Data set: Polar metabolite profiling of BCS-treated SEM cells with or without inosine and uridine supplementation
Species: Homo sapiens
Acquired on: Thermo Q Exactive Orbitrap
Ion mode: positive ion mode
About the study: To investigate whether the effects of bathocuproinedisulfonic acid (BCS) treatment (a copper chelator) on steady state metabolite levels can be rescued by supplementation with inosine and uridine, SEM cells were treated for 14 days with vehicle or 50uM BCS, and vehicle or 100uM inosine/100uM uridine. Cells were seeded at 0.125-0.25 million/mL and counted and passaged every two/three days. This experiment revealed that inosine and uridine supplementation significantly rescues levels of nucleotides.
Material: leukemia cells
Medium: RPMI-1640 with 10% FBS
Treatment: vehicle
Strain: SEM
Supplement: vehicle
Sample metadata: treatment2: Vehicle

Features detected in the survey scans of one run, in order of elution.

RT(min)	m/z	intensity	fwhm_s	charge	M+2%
7.32	146.980	6.5e5	23	-	-
7.32	256.042	1.3e5	10	-	-
7.32	384.295	1.1e5	16	-	-
7.32	335.058	1.0e5	23	-	-
7.32	337.329	7.6e4	14	-	-
7.34	258.060	1.7e5	42	-	-
7.34	233.027	9.9e4	7	-	-
7.34	189.123	8.6e4	20	-	-
7.36	273.058	2.3e5	19	-	-
7.36	314.084	1.7e5	19	-	-
7.36	345.042	1.7e5	25	-	-
7.36	172.116	1.1e5	17	-	-
7.36	160.097	1.0e5	23	-	-
7.38	354.083	5.6e5	6	-	-
7.38	382.078	2.0e5	12	-	-
7.38	274.103	1.1e5	10	-	-
7.38	200.184	8.2e4	13	-	-
7.40	412.389	3.0e5	14	-	-
7.40	681.482	1.2e5	12	-	-
7.40	341.028	1.1e5	13	-	-
7.40	216.050	8.9e4	13	-	-
7.40	328.110	7.7e4	8	-	-
7.42	291.068	7.7e5	35	-	-
7.42	428.384	1.3e5	44	-	-
7.42	665.464	1.1e5	9	-	-
7.42	343.044	1.0e5	13	-	-
7.43	400.144	1.1e5	12	-	-
7.45	402.132	3.1e5	14	-	-
7.45	258.087	2.4e5	8	-	-
7.45	172.133	2.2e5	87	-	-
7.45	201.087	2.0e5	23	-	-
7.45	173.092	1.9e5	8	-	-
7.45	71.072	1.8e5	21	-	-
7.45	213.123	1.3e5	20	-	-
7.45	310.310	1.3e5	9	-	-
7.45	548.504	1.1e5	18	-	-
7.45	163.148	9.2e4	9	-	-
7.47	175.072	2.8e5	15	-	-
7.47	277.199	1.4e5	40	-	-
7.47	179.064	1.2e5	8	-	-
7.47	364.068	1.2e5	7	-	-
7.47	237.163	1.1e5	7	-	-
7.49	444.379	4.7e5	84	-	-
7.49	274.091	4.3e5	25	-	-
7.49	90.091	3.1e5	43	-	-
7.49	167.081	1.5e5	65	-	-
7.49	276.089	1.2e5	12	-	-
7.51	290.134	4.3e5	21	-	-
7.51	132.072	4.0e5	15	-	-
7.51	565.998	2.4e5	12	-	-
7.51	265.103	2.4e5	22	-	-
7.51	676.062	1.7e5	9	-	-
7.51	420.319	1.6e5	9	-	-
7.51	230.066	1.6e5	61	-	-
7.51	123.092	1.4e5	69	-	-
7.51	404.309	1.0e5	6	-	-
7.53	332.094	5.5e5	20	-	-
7.53	499.215	3.2e5	14	-	-
7.53	156.077	2.7e5	26	-	-
7.53	294.109	2.6e5	14	-	-
7.53	123.055	1.1e5	13	-	-
7.55	258.128	7.2e5	22	-	-
7.55	194.117	2.9e5	83	-	-
7.55	441.131	2.4e5	17	-	-
7.55	172.152	2.2e5	196	-	-
7.55	160.024	1.3e5	13	-	-
7.57	270.148	3.6e5	25	-	-
7.57	176.092	2.1e5	23	-	-
7.57	343.153	2.0e5	18	-	-
7.59	284.106	8.4e5	20	-	-
7.59	310.112	7.7e5	20	-	-
7.59	132.081	5.6e5	7	-	-
7.59	458.122	4.8e5	11	-	-
7.59	136.112	3.6e5	112	-	-
7.59	147.091	2.5e5	109	-	-
7.59	430.127	2.0e5	9	-	-
7.59	166.062	1.9e5	14	-	-
7.59	158.096	1.6e5	86	-	-
7.59	506.257	1.6e5	22	-	-
7.61	442.127	8.6e5	13	-	-
7.61	147.029	6.8e5	6	-	-
7.61	394.134	6.1e5	21	1	-
7.61	133.074	4.0e5	18	-	-
7.61	292.102	3.5e5	22	-	-
7.61	71.073	3.3e5	17	-	-
7.61	356.071	2.9e5	14	-	-
7.61	131.162	2.8e5	73	-	-
7.61	79.228	2.3e5	9	-	-
7.61	95.060	2.1e5	13	-	-
7.63	202.035	7.9e5	18	-	-
7.63	258.217	7.0e5	15	-	-
7.63	203.055	6.7e5	21	-	-
7.63	231.047	5.9e5	10	-	-
7.63	191.055	4.2e5	15	-	-
7.63	405.208	3.9e5	17	-	-
7.63	308.069	2.7e5	18	-	-
7.63	217.070	2.4e5	15	-	-
7.63	102.091	2.3e5	22	-	-
7.63	209.153	2.0e5	106	-	-
7.63	283.109	1.8e5	11	-	-
